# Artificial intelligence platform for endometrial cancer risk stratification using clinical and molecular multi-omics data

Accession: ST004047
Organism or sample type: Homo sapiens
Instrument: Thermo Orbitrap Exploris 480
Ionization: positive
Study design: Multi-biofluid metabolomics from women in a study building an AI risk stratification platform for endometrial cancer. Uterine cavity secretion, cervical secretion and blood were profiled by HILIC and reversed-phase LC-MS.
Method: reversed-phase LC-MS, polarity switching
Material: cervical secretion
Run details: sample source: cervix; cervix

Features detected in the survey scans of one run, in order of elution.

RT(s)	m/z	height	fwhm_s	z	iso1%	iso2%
643	289.285	1.0e6	10	-	-	-
643	89.109	8.6e5	10	-	-	-
644	804.551	3.5e6	10	1	50	-
644	277.285	2.3e6	12	1	20	-
644	102.122	1.2e6	3	-	-	-
644	131.154	9.9e5	15	-	-	-
645	119.129	1.1e6	9	-	-	-
645	716.522	7.0e5	6	-	-	-
645	601.208	1.2e6	3	-	-	-
646	221.223	3.7e6	7	-	-	-
646	623.191	1.3e6	3	-	-	-
646	322.077	1.2e6	4	-	-	-
646	836.543	8.3e5	7	-	-	-
647	344.059	3.3e6	5	-	-	-
647	405.010	1.3e6	5	-	-	-
647	93.037	1.2e6	7	-	-	-
647	76.039	1.1e6	5	-	-	-
647	426.991	1.1e6	4	-	-	-
647	83.086	7.9e5	21	-	-	-
647	834.527	5.4e5	10	-	-	-
648	107.967	1.6e6	4	-	-	-
648	603.024	1.6e6	4	-	-	-
648	524.372	1.2e6	3	-	-	-
648	625.006	1.3e6	4	-	-	-
648	646.987	8.3e5	3	-	-	-
648	265.253	7.7e5	5	-	-	-
648	388.023	6.7e5	4	-	-	-
649	256.264	3.1e6	5	-	-	-
649	84.081	3.0e6	15	-	-	-
649	284.295	2.0e6	5	-	-	-
649	508.003	1.9e6	7	-	-	-
649	529.985	1.5e6	5	-	-	-
649	142.939	1.0e6	5	-	-	-
649	382.441	8.8e5	4	-	-	-
649	573.949	5.1e5	6	-	-	-
649	172.980	4.1e5	5	-	-	-
650	254.983	1.1e6	9	-	-	-
650	246.924	9.2e5	5	-	-	-
650	551.967	8.7e5	6	-	-	-
650	271.974	8.5e5	6	-	-	-
650	328.927	7.3e5	3	-	-	-
650	306.852	5.2e5	4	-	-	-
650	620.972	4.8e5	9	-	-	-
650	126.089	5.4e5	12	-	-	-
651	428.037	1.2e6	11	-	-	-
651	80.050	1.2e6	25	-	-	-
652	320.256	4.5e6	3	1	19	-
652	318.240	3.4e6	3	1	19	-
652	644.495	2.2e6	3	1	37	-
652	336.251	2.1e6	3	-	-	-
652	496.340	2.0e6	6	-	-	-
652	600.468	2.0e6	3	1	38	-
652	556.442	2.0e6	3	1	38	-
652	263.238	1.9e6	3	-	-	-
652	732.548	1.8e6	3	1	48	-
652	512.416	1.8e6	3	1	32	-
652	688.521	1.8e6	3	1	45	-
652	294.243	1.8e6	2	-	-	-
652	279.232	1.7e6	3	-	-	-
652	298.274	1.6e6	3	-	-	-
652	776.573	1.4e6	3	1	47	-
652	468.390	1.3e6	3	-	-	-
652	628.501	1.1e6	5	-	-	-
652	716.552	9.9e5	5	-	-	-
652	81.070	9.7e5	19	-	-	-
652	118.086	9.7e5	11	-	-	-
652	820.599	9.2e5	2	-	-	-
652	283.175	8.7e5	3	-	-	-
652	245.227	7.2e5	3	-	-	-
652	561.397	6.6e5	2	-	-	-
652	518.322	6.4e5	4	-	-	-
652	804.605	6.2e5	3	-	-	-
652	95.086	6.2e5	3	-	-	-
652	305.157	6.1e5	21	-	-	-
652	473.345	5.9e5	3	-	-	-
652	261.222	5.5e5	2	-	-	-
652	517.372	5.1e5	3	-	-	-
652	429.319	4.9e5	5	-	-	-
652	605.425	4.0e5	3	-	-	-
652	385.292	3.9e5	3	-	-	-
652	156.138	3.6e5	5	-	-	-
652	100.076	3.5e5	10	-	-	-
652	154.120	3.9e6	11	-	-	-
652	103.087	9.5e5	21	-	-	-
653	450.019	7.8e5	10	-	-	-
653	156.949	4.3e5	7	-	-	-
654	228.984	1.1e6	7	-	-	-
654	164.930	7.7e5	8	-	-	-
654	138.089	6.9e5	17	-	-	-
654	168.136	3.5e5	11	-	-	-
654	186.995	3.3e6	21	-	-	-
654	128.954	8.4e5	7	-	-	-
656	102.092	3.1e6	2	-	-	-
657	288.992	6.4e5	8	-	-	-
657	202.092	4.5e5	7	-	-	-
657	142.071	3.4e5	22	-	-	-
658	184.082	3.6e6	11	1	12	15
658	247.004	3.0e6	13	-	-	-
658	102.091	2.8e6	3	-	-	-
658	329.007	1.1e6	12	1	22	-
